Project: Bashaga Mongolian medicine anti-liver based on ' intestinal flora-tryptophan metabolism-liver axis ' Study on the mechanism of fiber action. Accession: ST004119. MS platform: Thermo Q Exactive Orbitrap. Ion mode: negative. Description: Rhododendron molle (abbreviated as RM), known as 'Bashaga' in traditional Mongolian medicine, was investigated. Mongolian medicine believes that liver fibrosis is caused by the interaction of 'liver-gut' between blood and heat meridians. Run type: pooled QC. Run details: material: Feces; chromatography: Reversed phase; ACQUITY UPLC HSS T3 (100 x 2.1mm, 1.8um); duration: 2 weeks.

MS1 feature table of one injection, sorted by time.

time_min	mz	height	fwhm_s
8.76	483.1653	1.7e5	9
8.76	449.1851	1.7e5	15
8.76	138.8889	1.6e5	11
8.76	433.2958	1.5e5	15
8.76	623.4524	1.5e5	78
8.76	443.3172	1.4e5	13
8.76	441.2316	1.4e5	13
8.76	445.3324	1.4e5	13
8.76	464.1794	1.3e5	9
8.76	194.9051	1.2e5	11
8.76	612.3146	8.9e4	9
8.76	515.3370	8.4e4	6
8.76	441.2634	7.1e4	9
8.76	235.8197	7.0e4	17
8.76	148.9691	7.0e4	15
8.76	162.9127	7.0e4	11
8.76	160.9345	6.9e4	11
8.76	609.4724	6.5e4	13
8.80	150.8884	4.3e5	13
8.80	153.8675	4.2e5	15
8.80	218.8758	3.8e5	11
8.80	134.8640	3.6e5	15
8.80	155.8645	3.0e5	11
8.80	234.8194	2.7e5	28
8.80	412.3433	2.3e5	6
8.80	169.8330	1.8e5	9
8.80	120.8954	1.6e5	9
8.80	136.8619	1.5e5	19
8.80	152.8856	1.4e5	11
8.80	213.8824	1.3e5	11
8.80	167.8357	1.3e5	11
8.80	220.8725	1.2e5	11
8.80	481.2572	1.1e5	13
8.80	494.1059	1.1e5	11
8.80	582.2333	1.0e5	9
8.80	492.1089	9.8e4	13
8.80	199.8503	9.2e4	32
8.80	236.8167	9.1e4	26
8.80	182.9185	9.1e4	26
8.80	106.0397	7.5e4	28
8.80	633.2099	6.9e4	9
8.80	248.9604	6.7e4	13
8.80	209.9485	6.4e4	13
8.80	217.8535	6.4e4	26
8.80	241.7931	6.3e4	13
8.80	171.8306	5.9e4	11
8.80	365.2697	5.2e4	13
8.80	180.8392	5.1e4	11
8.80	145.9298	5.0e4	100
8.80	200.8046	5.0e4	11
8.80	301.0331	5.0e4	15
8.80	533.3845	4.6e4	41
8.80	154.8676	4.5e4	17
8.80	461.3638	3.7e4	11
8.80	619.4203	3.4e4	45
8.80	147.9618	3.2e4	15
8.84	591.3189	3.7e5	9
8.84	495.3094	2.2e5	39
8.84	507.3690	1.4e5	32
8.84	226.9086	9.1e4	32
8.84	539.1714	7.2e4	11
8.84	244.8967	6.1e4	9
8.84	511.2730	5.6e4	13
8.84	218.8244	5.6e4	13
8.84	535.3096	4.3e4	15
8.84	524.2237	4.2e4	11
8.84	191.1070	4.1e4	28
8.84	228.9043	3.7e4	116
8.84	197.9056	3.2e4	24
8.84	496.1031	3.2e4	26
8.84	494.7896	2.3e4	13
8.87	447.3116	1.4e5	9
8.87	434.3356	1.1e5	13
8.87	507.2340	1.1e5	13
8.87	568.3353	5.4e4	9
8.87	116.9229	3.8e4	59
8.91	551.3437	4.8e5	9
8.91	585.3521	2.6e5	11
8.91	583.4577	2.3e5	7
8.91	636.3491	1.5e5	9
8.91	640.2920	1.3e5	9
8.91	293.2487	9.9e4	17
8.91	558.3328	9.6e4	9
8.91	345.2435	6.5e4	7
8.91	668.2869	5.9e4	9
8.91	508.3403	5.9e4	9
8.91	104.9267	5.1e4	15
8.91	560.3294	4.9e4	11
8.91	189.9308	4.6e4	13
8.91	279.1966	3.7e4	13
8.91	182.8958	3.0e4	59
8.95	389.2698	3.2e5	11
8.95	257.2120	2.2e5	9
8.95	538.3234	2.0e5	11
8.95	413.2683	1.4e5	9
8.95	506.3245	1.4e5	9
8.95	409.2957	1.2e5	9
8.95	511.3051	1.1e5	13
8.95	405.3012	1.1e5	9
8.95	488.1555	9.0e4	11
